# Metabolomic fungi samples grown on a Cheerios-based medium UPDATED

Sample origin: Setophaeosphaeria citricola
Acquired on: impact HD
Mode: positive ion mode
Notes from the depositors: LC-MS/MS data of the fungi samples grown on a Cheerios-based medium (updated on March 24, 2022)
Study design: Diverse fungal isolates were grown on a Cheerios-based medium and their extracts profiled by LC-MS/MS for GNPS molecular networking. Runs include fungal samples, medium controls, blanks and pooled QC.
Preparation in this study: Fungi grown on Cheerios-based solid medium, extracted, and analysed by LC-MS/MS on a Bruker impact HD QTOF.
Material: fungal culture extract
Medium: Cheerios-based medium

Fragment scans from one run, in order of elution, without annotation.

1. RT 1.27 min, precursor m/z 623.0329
623.0331:999 558.0173:311 541.0081:102 540.0070:835 477.9889:321 475.9926:169 457.9860:43 455.9867:159 415.9707:110 413.9768:122 395.9680:36 393.9741:173 373.9644:36 353.9571:52 351.9613:75 331.9547:77 291.9373:47 290.9267:42 289.9439:56

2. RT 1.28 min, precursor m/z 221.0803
221.0808:882 207.0598:138 206.0582:999 205.0487:143 188.0443:20 182.0555:22 179.0691:27 178.0627:369 177.0540:265 161.0565:41 160.0532:28 150.0676:40 149.0583:84 135.0435:24 132.0547:20 131.0443:19 121.0256:23 105.0690:20

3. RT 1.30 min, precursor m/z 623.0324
623.0327:999 558.0186:248 541.0080:71 540.0051:794 478.9903:38 477.9909:350 475.9929:175 455.9866:170 415.9704:119 413.9761:103 395.9672:46 393.9705:176 353.9526:40 351.9602:79 331.9543:95 329.9579:39 311.9478:37 291.9379:42 290.9289:37 289.9441:69

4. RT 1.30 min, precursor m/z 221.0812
221.0812:885 207.0598:112 206.0571:999 205.0483:119 189.0567:22 188.0472:43 179.0637:63 178.0601:379 177.0542:232 161.0595:38 160.0534:20 150.0670:38 149.0609:67 149.0151:21 135.0435:18 132.0587:30 124.0464:18 119.0866:23 118.0825:19 115.0522:21 105.0677:39

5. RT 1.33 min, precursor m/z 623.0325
623.0320:999 559.0250:42 558.0157:296 541.0092:105 540.0073:825 478.9899:52 477.9889:321 475.9929:159 457.9846:51 455.9881:190 415.9696:115 413.9742:118 393.9718:163 353.9513:42 351.9623:80 331.9536:98 329.9536:38 290.9267:38 289.9423:44 269.9381:40 247.9320:36

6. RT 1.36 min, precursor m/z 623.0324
623.0306:999 558.0166:265 541.0137:76 540.0060:715 478.9843:36 477.9881:259 475.9947:154 457.9879:44 455.9863:154 415.9728:110 413.9760:124 393.9680:168 351.9579:70 331.9527:101 289.9428:60 269.9362:46

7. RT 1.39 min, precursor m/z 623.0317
623.0322:999 559.0206:40 558.0158:295 541.0084:150 540.0059:905 478.9871:43 477.9874:343 475.9929:178 457.9857:59 455.9871:191 415.9724:103 413.9756:158 395.9636:43 393.9689:180 391.9751:48 351.9590:70 333.9480:48 331.9529:85 291.9395:43 289.9428:61

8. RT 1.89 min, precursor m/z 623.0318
623.0325:999 558.0155:293 541.0074:87 540.0054:969 478.9854:49 477.9887:333 475.9938:191 457.9843:58 455.9858:205 415.9702:148 413.9779:126 393.9699:170 351.9622:78 331.9559:102 329.9577:42 289.9414:55 287.9494:45

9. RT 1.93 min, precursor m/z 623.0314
623.0314:999 559.0233:35 558.0168:286 541.0068:103 540.0042:740 478.9897:40 477.9894:316 475.9944:176 457.9847:52 455.9894:136 415.9700:93 413.9768:118 393.9693:147 371.9678:39 353.9538:58 351.9601:67 333.9490:46 331.9524:96 329.9567:38 290.9296:35 289.9376:37

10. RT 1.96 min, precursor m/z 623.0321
623.0317:999 559.0212:46 558.0166:269 541.0071:82 540.0062:795 477.9869:312 475.9944:151 457.9815:47 455.9881:135 415.9734:105 413.9766:94 393.9727:136 353.9559:36 351.9599:47 331.9506:68 291.9374:43 269.9367:36

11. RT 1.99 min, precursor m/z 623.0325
623.0319:999 558.0174:257 541.0056:71 540.0059:841 478.9915:39 477.9877:272 475.9926:183 457.9814:39 455.9883:131 415.9715:98 413.9771:82 395.9669:55 393.9706:143 373.9656:39 351.9592:62 333.9515:37 331.9521:113 290.9279:55 289.9400:54 269.9376:42

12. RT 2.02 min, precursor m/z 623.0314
623.0308:999 559.0237:37 558.0176:285 541.0076:76 540.0045:833 478.9837:37 477.9887:323 475.9945:164 457.9849:53 455.9869:144 415.9734:94 413.9764:116 393.9705:170 353.9587:55 351.9615:54 331.9557:78 289.9443:50

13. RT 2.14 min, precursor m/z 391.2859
150.0239:169 149.0223:999 137.0932:66 123.0791:103

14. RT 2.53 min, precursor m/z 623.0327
623.0325:999 558.0152:268 541.0084:112 540.0063:709 477.9888:251 475.9922:114 457.9796:55 455.9902:120 415.9714:100 413.9756:169 395.9681:46 393.9682:150 353.9550:43 352.9487:38 351.9588:76 333.9462:45 331.9547:98 289.9416:60

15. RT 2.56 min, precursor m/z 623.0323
623.0310:999 558.0175:266 541.0060:107 540.0052:802 478.9883:46 477.9892:328 475.9931:180 455.9875:162 415.9721:148 413.9758:103 393.9693:164 391.9734:57 353.9561:42 351.9593:68 331.9506:71 329.9594:52 289.9391:63

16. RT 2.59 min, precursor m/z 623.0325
623.0312:999 558.0173:241 541.0117:76 540.0053:859 478.9939:40 477.9901:300 475.9925:161 455.9876:125 415.9729:86 413.9763:113 393.9709:169 351.9600:44 333.9497:39 331.9533:78 289.9427:44 269.9331:44

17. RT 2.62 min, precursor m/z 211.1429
211.1405:22 193.0495:98 166.0577:61 165.0538:999 154.0721:48 151.1110:23 151.0383:54 150.0301:203 149.0946:23 148.0460:40 147.0443:140 146.0963:27 145.0989:26 138.1254:32 138.0627:29 137.0590:144 135.0785:26 134.0174:22 123.0776:34 121.0643:33 119.0488:128 114.0910:28 111.0419:28 109.0658:41 107.0846:23 105.0708:29 105.0443:40 98.0606:32 97.0610:50 96.0427:23 93.0694:37 91.0530:62 86.0963:36 79.0535:31 70.0647:43 68.9960:23

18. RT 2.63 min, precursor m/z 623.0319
623.0329:999 558.0176:341 541.0106:106 540.0057:954 477.9907:267 475.9926:159 457.9821:41 455.9864:150 415.9747:107 413.9783:117 393.9710:193 373.9671:39 353.9590:48 352.9471:40 351.9600:76 333.9509:41 331.9559:110 291.9430:44

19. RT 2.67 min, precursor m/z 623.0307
623.0321:999 558.0178:271 541.0154:74 540.0053:806 478.9876:41 477.9879:302 475.9932:180 457.9812:43 455.9879:127 416.9532:39 415.9722:110 413.9773:78 395.9652:40 393.9711:156 351.9642:41 331.9551:58 289.9443:41

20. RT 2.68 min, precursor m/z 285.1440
202.1072:279 175.1104:28 168.0663:260 163.1167:41 147.1140:33 145.0489:120 141.0728:67 140.0703:999 139.1092:35 137.0966:50 126.0515:61 123.1156:98 121.0979:48 119.0878:33 112.0758:36 107.0830:35 99.0802:35 99.0436:32 81.0701:34 71.0672:28 70.0658:361

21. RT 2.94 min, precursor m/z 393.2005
393.2011:999 375.1884:24 349.1721:71 342.2510:19 322.1615:61 304.1528:140 278.1338:42 252.1273:18 251.1232:64 249.1062:24 223.0912:27 208.1400:45 207.1372:273 207.1078:21 189.0205:28 183.0708:26 167.0356:30 163.0839:46 163.0667:27 150.0268:40 149.0223:403 137.0945:26 123.1131:19 97.1054:19

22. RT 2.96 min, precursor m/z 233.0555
233.0546:550 218.0283:75 215.0800:28 206.0674:26 205.0608:501 190.0381:130 189.0916:30 189.0644:32 180.0656:141 179.0552:53 178.0493:589 177.0655:999 163.0638:28 162.0536:527 161.0672:39 159.0910:41 151.0498:24 151.0291:26 150.0558:273 149.0964:30 146.0501:36 145.1047:33 144.0340:28 135.0422:117 134.0605:74 125.0599:50 119.0478:54 118.0535:30 115.0727:29 115.0498:26

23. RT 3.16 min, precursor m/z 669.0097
622.9648:20 620.9690:19 511.0363:26 400.9582:15 399.1986:19 383.0015:19 372.9510:19 366.9905:31 364.9879:62 363.1803:17 354.9862:18 353.1567:33 351.1822:16 348.9958:79 348.0046:73 346.9995:540 346.0055:127 345.0015:999 342.9943:27 341.1528:17 334.9727:15 329.1583:19 325.1728:16 325.1308:16 305.0079:46 287.0043:15 277.9971:17 276.9976:37 274.9993:73 274.0066:21 231.9725:15 209.0773:17 171.9713:22 169.9770:42 165.0631:23 151.9654:15

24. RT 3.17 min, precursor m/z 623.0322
623.0329:999 558.0165:286 541.0098:71 540.0049:680 478.9812:37 477.9882:241 475.9941:174 455.9861:151 415.9741:86 413.9745:82 393.9709:161 373.9655:37 353.9539:41 351.9587:77 331.9526:87 291.9360:37 290.9285:36 289.9436:66

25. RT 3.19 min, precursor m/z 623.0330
623.0327:999 558.0175:332 541.0087:115 540.0065:823 477.9897:313 475.9924:210 457.9830:40 455.9898:148 415.9724:105 413.9763:137 393.9696:183 351.9597:53 331.9524:119 309.9529:37 290.9261:38 289.9429:55

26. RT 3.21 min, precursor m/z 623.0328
623.0334:999 558.0195:272 541.0084:102 540.0060:876 478.9897:38 477.9889:299 475.9953:151 457.9835:71 455.9872:155 415.9701:128 413.9783:87 395.9661:39 393.9709:166 373.9662:41 353.9524:43 351.9628:110 331.9539:76 329.9585:59 289.9435:48 287.9490:49

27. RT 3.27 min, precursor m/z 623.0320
623.0327:999 558.0169:272 541.0080:84 540.0050:884 477.9895:346 475.9949:221 455.9857:204 415.9731:121 413.9773:124 395.9671:45 393.9721:163 373.9645:51 353.9551:55 351.9615:46 333.9477:46 331.9543:85 329.9618:53 311.9467:40 291.9374:40

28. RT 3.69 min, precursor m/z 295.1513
293.1334:29 249.1114:31 238.1092:24 237.1074:64 235.0962:28 209.0743:44 208.0671:92 207.0649:999 195.1014:44 191.0570:24 189.0895:34 179.0686:53 177.0531:313 175.1078:31 165.0906:49 161.1299:25 160.0459:38 159.1154:35 159.0447:418 151.1113:27 149.0919:29 149.0575:24 139.0766:24 137.0933:34 133.1019:32 125.0892:25 123.0819:99 123.0416:33 121.1010:51 119.0855:47 111.0801:44 109.1011:48 105.0682:44 103.0542:31 91.0556:34 79.0552:23

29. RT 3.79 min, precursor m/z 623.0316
623.0333:999 559.0222:38 558.0165:283 541.0084:89 540.0053:897 477.9892:349 475.9948:140 457.9857:49 455.9856:131 415.9736:145 413.9763:163 393.9695:150 353.9563:63 331.9535:81 329.9597:47 289.9435:54 125.9934:49

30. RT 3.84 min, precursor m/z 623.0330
623.0319:999 559.0129:39 558.0173:245 541.0104:71 540.0064:800 477.9901:347 475.9953:146 457.9843:40 455.9873:179 415.9709:87 413.9763:91 395.9639:49 393.9695:180 351.9607:50 331.9537:102 289.9408:46 274.9284:45 195.1006:39 125.9901:37

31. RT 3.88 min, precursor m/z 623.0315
623.0322:999 558.0129:320 541.0031:113 540.0051:754 494.0013:42 477.9905:310 475.9964:192 455.9865:151 415.9710:98 413.9785:112 393.9702:197 351.9588:83 333.9474:45 331.9531:77 289.9420:46 269.9375:39 181.0819:43

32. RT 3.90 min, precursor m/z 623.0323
623.0314:999 559.0303:38 558.0168:230 541.0026:72 540.0053:850 477.9906:289 475.9932:145 455.9845:134 415.9702:97 413.9767:86 393.9705:187 351.9594:85 331.9539:49 329.9567:39 123.0423:38

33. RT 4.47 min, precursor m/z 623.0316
623.0330:999 558.0174:245 541.0117:108 540.0068:717 477.9903:327 475.9937:95 457.9818:52 455.9874:115 415.9739:136 413.9752:60 393.9716:175 351.9611:51 333.9507:52 331.9534:53 292.9243:45 289.9462:41 209.0777:49 193.0828:34 123.0788:64

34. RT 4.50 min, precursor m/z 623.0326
623.0314:999 558.0193:203 541.0073:90 540.0060:864 478.9917:41 477.9925:265 475.9941:141 457.9834:68 455.9870:121 415.9726:123 413.9745:88 395.9592:35 393.9685:140 354.9366:34 351.9607:70 331.9541:116 329.9595:46 309.1287:37 289.9441:46 223.0958:34 221.1142:43 209.0778:58 137.0564:38 123.0400:46

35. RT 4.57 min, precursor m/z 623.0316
623.0325:999 559.0146:40 558.0157:287 541.0021:77 540.0066:743 478.9953:37 477.9862:243 475.9950:139 457.9862:74 455.9889:122 415.9721:74 413.9755:79 393.9724:181 351.9599:69 333.9472:38 331.9547:65 289.9446:46 137.0591:37 123.0805:61 123.0419:39

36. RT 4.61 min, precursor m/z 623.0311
623.0318:999 558.0171:264 541.0118:108 540.0052:716 539.0576:45 478.9901:53 477.9897:271 475.9917:138 457.9770:37 455.9859:151 415.9716:83 413.9797:84 393.9702:177 351.9582:83 331.9524:125 289.9425:41 287.9474:40 237.1080:41 209.0780:47 193.0843:40 123.0805:58 123.0420:45 97.0640:51

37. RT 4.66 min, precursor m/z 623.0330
623.0318:999 559.0215:64 558.0190:256 541.0079:116 540.0054:948 478.9810:45 477.9892:348 475.9937:154 457.9791:70 455.9864:153 415.9719:105 413.9785:109 393.9675:139 352.9426:48 351.9596:58 331.9531:90 323.1507:60 291.9351:58 290.9269:82 209.0774:67 137.0965:48 125.9902:87 123.0417:44

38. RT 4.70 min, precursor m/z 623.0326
623.0330:999 602.0281:35 559.0170:54 558.0181:234 541.0121:122 540.0063:704 478.9908:55 477.9900:264 475.9906:104 455.9893:117 415.9725:71 413.9807:102 393.9716:106 353.9572:47 351.9631:46 331.9535:76 309.9580:39 290.9260:35 289.9419:38 269.9370:52 267.9380:36 209.0775:47 137.0945:36 125.9917:40 123.0796:45 123.0405:43

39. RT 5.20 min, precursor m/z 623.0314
623.0322:999 559.0217:41 558.0156:293 541.0037:75 540.0068:817 478.9861:40 477.9891:320 475.9924:171 457.9778:41 455.9888:157 415.9748:112 414.9607:45 413.9771:77 395.9788:40 393.9706:169 353.9540:51 351.9593:70 331.9575:77 329.9585:45 323.1484:54 291.9401:39 289.9454:40 287.9474:52 209.0791:40 197.0779:41 193.0842:36 163.0742:41 123.0391:60 115.0748:35

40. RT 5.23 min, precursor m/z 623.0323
623.0320:999 558.0157:192 541.0038:51 540.0060:627 477.9896:291 475.9931:120 457.9833:49 455.9867:129 421.2299:32 415.9720:81 413.9751:104 393.9703:153 391.9745:35 365.1479:35 353.9573:31 351.9640:36 331.9576:46 329.9582:32 323.1493:32 289.9462:45 269.9339:40 223.0920:44 209.0815:34 181.0884:40 139.0750:34 123.0801:45 123.0412:55 109.0632:32 97.0645:31
